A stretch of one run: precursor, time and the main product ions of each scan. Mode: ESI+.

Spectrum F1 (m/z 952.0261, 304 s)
286.175 949
300.193 445
346.176 999
360.191 759
397.245 506
431.233 361
445.244 921
539.314 401
542.298 513
638.389 539

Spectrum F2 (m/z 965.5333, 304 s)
320.160 999
321.163 192
346.176 638
360.192 369
445.245 919
446.247 222
502.267 260
542.299 336
624.372 292
841.482 227

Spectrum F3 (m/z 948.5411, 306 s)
286.178 353
300.191 433
346.176 910
360.192 260
445.245 999
446.249 358
528.283 473
539.322 211
624.370 444
841.478 269

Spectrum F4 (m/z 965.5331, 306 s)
199.108 212
320.161 999
346.176 669
360.192 525
397.245 217
445.245 967
446.248 249
502.266 286
542.298 403
624.374 386

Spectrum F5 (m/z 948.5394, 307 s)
199.107 208
277.153 198
300.193 634
346.177 999
347.178 220
443.231 222
445.245 952
446.247 235
528.282 550
624.373 307

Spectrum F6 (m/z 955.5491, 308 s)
300.192 819
346.177 587
360.192 559
397.245 211
445.245 999
446.248 249
482.298 253
542.298 514
624.372 376
841.483 321

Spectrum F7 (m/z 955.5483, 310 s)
300.191 818
346.176 865
360.192 330
397.246 223
445.245 999
446.249 253
482.298 196
542.299 313
624.373 271
841.481 267

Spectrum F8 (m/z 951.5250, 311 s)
277.154 300
300.192 605
346.176 670
360.192 505
445.246 999
446.248 262
482.297 199
542.298 382
624.373 412
841.482 287

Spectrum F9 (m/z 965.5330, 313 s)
300.192 617
334.176 373
346.176 875
360.192 356
397.245 232
445.245 999
446.248 271
542.298 299
638.387 274
841.481 239

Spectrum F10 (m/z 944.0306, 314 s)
199.108 123
263.139 999
264.142 138
346.176 397
360.192 172
445.245 701
446.248 185
542.298 116
638.388 340
841.483 124

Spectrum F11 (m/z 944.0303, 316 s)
199.108 151
263.139 999
264.142 167
346.177 496
360.193 199
445.244 710
446.248 179
638.388 356
639.390 125
841.485 122

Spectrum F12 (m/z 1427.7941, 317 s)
346.177 320
397.245 261
445.245 999
446.247 247
756.431 226
841.483 448
842.483 225
912.522 215
1068.610 434
1069.614 285

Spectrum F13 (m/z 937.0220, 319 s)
243.172 206
277.154 999
346.176 609
360.192 200
397.243 186
431.228 339
445.245 583
446.244 158
542.300 173
624.373 351

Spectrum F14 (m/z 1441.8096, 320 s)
346.176 299
397.245 213
445.244 999
446.248 284
756.429 230
841.483 338
912.518 208
983.559 185
1082.625 463
1083.628 270

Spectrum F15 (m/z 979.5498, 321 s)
334.176 999
335.180 198
346.176 562
360.192 496
397.244 167
445.244 854
446.250 238
516.282 227
542.299 346
638.389 310

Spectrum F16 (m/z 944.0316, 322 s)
277.155 999
278.157 179
346.177 427
360.193 272
397.245 135
431.228 231
445.246 565
459.262 129
542.297 197
638.390 210

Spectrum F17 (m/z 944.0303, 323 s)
199.108 108
277.155 999
278.159 173
346.177 372
360.192 214
445.245 589
446.248 149
542.297 188
624.372 284
841.483 144

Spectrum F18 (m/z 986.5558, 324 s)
199.108 169
334.176 999
335.179 200
346.176 571
360.193 412
445.245 963
446.248 263
516.284 204
542.299 342
652.403 264

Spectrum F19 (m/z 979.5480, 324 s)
334.177 930
335.180 220
346.177 779
360.191 443
445.245 999
446.250 279
516.281 186
542.298 307
638.386 190
841.477 197

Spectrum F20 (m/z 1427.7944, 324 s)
346.175 271
397.245 289
445.245 999
446.249 243
624.372 218
756.429 272
841.485 387
983.556 220
1068.609 475
1069.612 270

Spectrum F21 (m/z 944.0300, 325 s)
199.107 146
277.155 999
278.159 169
346.176 439
360.192 255
397.245 122
445.246 613
446.249 138
542.299 150
624.371 300

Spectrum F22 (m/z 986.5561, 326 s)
334.176 999
335.180 268
346.178 326
360.192 850
397.246 229
445.245 495
459.261 614
516.280 200
542.298 283
638.388 422

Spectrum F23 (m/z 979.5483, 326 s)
318.184 155
334.177 807
346.178 608
360.195 358
445.244 999
446.249 266
516.283 212
542.296 327
638.385 252
841.485 162

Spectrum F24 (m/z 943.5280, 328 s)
199.107 244
277.154 659
294.180 223
346.176 609
360.192 188
445.244 999
446.251 153
471.260 171
624.368 239
653.371 198

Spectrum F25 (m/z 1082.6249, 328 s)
199.105 158
346.177 582
347.178 113
397.246 164
445.244 999
446.250 210
539.318 112
756.433 208
841.483 127
842.483 109

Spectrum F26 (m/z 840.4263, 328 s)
115.075 124
123.042 190
137.056 229
137.097 117
209.080 146
237.111 119
255.121 162
267.124 110
269.142 124
840.427 999

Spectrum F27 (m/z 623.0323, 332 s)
331.953 99
393.970 193
415.972 146
455.988 161
475.991 158
477.987 221
540.006 744
541.007 97
558.014 243
623.032 999

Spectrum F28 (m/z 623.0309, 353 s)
331.953 106
393.970 114
413.977 92
455.985 156
475.993 133
477.990 254
540.006 709
541.013 101
558.015 251
623.031 999

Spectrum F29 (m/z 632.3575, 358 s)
123.041 999
123.080 805
137.057 551
139.075 587
181.083 595
193.084 499
195.100 664
209.075 511
313.163 742
329.160 715

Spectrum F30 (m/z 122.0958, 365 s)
81.068 55
105.044 77
106.066 236
107.074 180
108.070 56
120.080 205
122.096 999

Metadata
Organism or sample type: Fungi
Mass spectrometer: impact HD
Preparation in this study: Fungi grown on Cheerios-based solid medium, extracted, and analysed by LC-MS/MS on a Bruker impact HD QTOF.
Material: fungal culture extract
Medium: Cheerios-based medium
Dataset: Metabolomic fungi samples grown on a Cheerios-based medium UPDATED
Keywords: Metabolomic, fungi, Microbes, Cheerios
